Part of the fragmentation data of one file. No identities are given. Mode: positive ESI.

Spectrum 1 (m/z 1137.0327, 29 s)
strong (>30%): 441.2693 485.2963 502.3217 503.3178 591.3638 766.4836 854.5308 855.5306 1004.6194 1119.7001

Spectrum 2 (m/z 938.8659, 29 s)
strong (>30%): 414.2712 415.2549 441.2686 458.2957 459.2856 485.2946 503.3091 854.5315 899.5563 916.5695

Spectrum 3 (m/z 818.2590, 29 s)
strong (>30%): 415.2565 441.2697 459.2792 485.2959 503.3068 591.3699 634.4092 635.3949 767.4799 811.4912

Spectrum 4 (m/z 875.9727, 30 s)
strong (>30%): 414.2714 415.2561 441.2708 459.2794 502.8213 529.3255 617.3828 635.3977 696.4313 784.4957

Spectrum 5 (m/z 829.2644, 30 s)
strong (>30%): 415.2556 441.2694 459.2814 502.3206 503.3064 546.3489 564.3580 590.3766 722.4532 811.5048

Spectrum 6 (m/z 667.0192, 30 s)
strong (>30%): 415.2573 459.2823 503.3120 547.3325 591.3679
medium (5-30%): 441.2699 507.2310 652.4007

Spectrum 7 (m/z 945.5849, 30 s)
strong (>30%): 415.2578 441.2685 485.2969 503.3091 661.4042 678.4277 722.4517 855.5212 899.5555 916.5671

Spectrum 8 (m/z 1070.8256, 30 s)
strong (>30%): 414.2678 441.2728 485.2931 502.3227 547.3384 573.3538 634.4002 916.5720 1004.6287 1030.6439

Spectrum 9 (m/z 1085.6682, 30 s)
strong (>30%): 441.2697 485.2916 573.3547 740.4717 828.5067 854.5328 898.5681 986.6108 1074.6625 1075.6497

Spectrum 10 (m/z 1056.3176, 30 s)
strong (>30%): 441.2689 485.2957 529.3163 546.3531 547.3356 571.3321 590.3729 722.4499 872.5409 898.5574

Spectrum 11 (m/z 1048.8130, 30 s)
strong (>30%): 415.2552 441.2720 459.2817 590.3773 635.3948 810.5125 855.5204 916.5717 986.6135 1004.6084

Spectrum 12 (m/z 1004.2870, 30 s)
strong (>30%): 415.2554 441.2720 459.2855 485.2959 617.3731 694.4306 749.4514 864.0398 890.2209 914.0081

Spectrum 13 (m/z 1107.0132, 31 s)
strong (>30%): 458.3034 459.2852 485.2961 542.1289 547.1894 674.8170 679.4069 899.5441 1004.6339 1074.6592

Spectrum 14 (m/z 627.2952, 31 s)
strong (>30%): 415.2554 441.2697 459.2801 503.3100 591.3665
medium (5-30%): 544.1208 547.3348

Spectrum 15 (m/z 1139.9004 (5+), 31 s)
strong (>30%): 397.2441 415.2515 441.2704 1137.1119 1345.5109 1523.9542 2769.6833

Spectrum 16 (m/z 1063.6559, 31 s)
strong (>30%): 441.2703 503.3124 987.6134
medium (5-30%): 414.2693 415.2538 485.2934 546.9958 590.3755 975.3455

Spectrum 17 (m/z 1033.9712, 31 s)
strong (>30%): 415.2545 441.2716 458.2948 485.2943 573.3497 635.3962 854.5366
medium (5-30%): 502.3230 722.4551 899.5475

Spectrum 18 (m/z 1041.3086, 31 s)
strong (>30%): 414.2711 441.2659 483.2776 487.3107 503.3087 547.3474 707.4415 916.6040 986.6201 1031.6404

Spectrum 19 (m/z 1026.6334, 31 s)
strong (>30%): 415.2551 441.2713 485.2959 499.9284 529.3231 547.3422 828.5245 855.5304 916.5591 986.6077

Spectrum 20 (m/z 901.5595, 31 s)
strong (>30%): 414.2643 415.2538 441.2702 459.2834 485.2996 492.5811 591.3687 811.4977 860.2136 899.5389

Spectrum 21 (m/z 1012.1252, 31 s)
strong (>30%): 434.1134 441.2696 442.2814 459.2815 723.4619 942.5933 986.6118 1004.6132

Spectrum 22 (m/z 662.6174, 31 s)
strong (>30%): 406.1284 415.2563 459.2760 654.7249

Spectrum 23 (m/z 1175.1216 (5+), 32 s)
strong (>30%): 400.4552 516.6069 2238.9177 2930.3547

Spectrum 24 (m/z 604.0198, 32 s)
strong (>30%): 415.2558 459.2792 503.3149 520.8099 577.5159

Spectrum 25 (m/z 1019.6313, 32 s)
strong (>30%): 404.3819 548.5886 550.3782 573.3501 721.5453 766.4904 994.0402 1004.6448

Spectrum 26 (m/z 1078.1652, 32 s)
strong (>30%): 441.2688 635.3886 726.3707 731.8056 748.4369 763.0035 872.5569 987.5944 1031.6219 1075.6653

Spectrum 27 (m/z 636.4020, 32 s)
strong (>30%): 415.2551 441.2719 459.2829 547.3341 591.3657
medium (5-30%): 485.2996 503.3059 512.3322 592.3608 608.3859

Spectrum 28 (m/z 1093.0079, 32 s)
strong (>30%): 529.3242 932.5826

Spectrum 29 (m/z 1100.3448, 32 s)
strong (>30%): 415.2574 508.3335 516.9234

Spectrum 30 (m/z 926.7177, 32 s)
strong (>30%): 588.1370

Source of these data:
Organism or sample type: Homo sapiens
MS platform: Thermo Q Exactive Orbitrap
Preparation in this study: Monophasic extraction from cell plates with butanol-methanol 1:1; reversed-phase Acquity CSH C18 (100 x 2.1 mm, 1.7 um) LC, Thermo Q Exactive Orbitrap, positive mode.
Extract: butanol-methanol 1:1
Material: prostate cancer cells
Genotype: THEM6 knockout 1 (CRISPR)
Strain: 22Rv1
Run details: condition: 22rv1_T6_KO1
Title: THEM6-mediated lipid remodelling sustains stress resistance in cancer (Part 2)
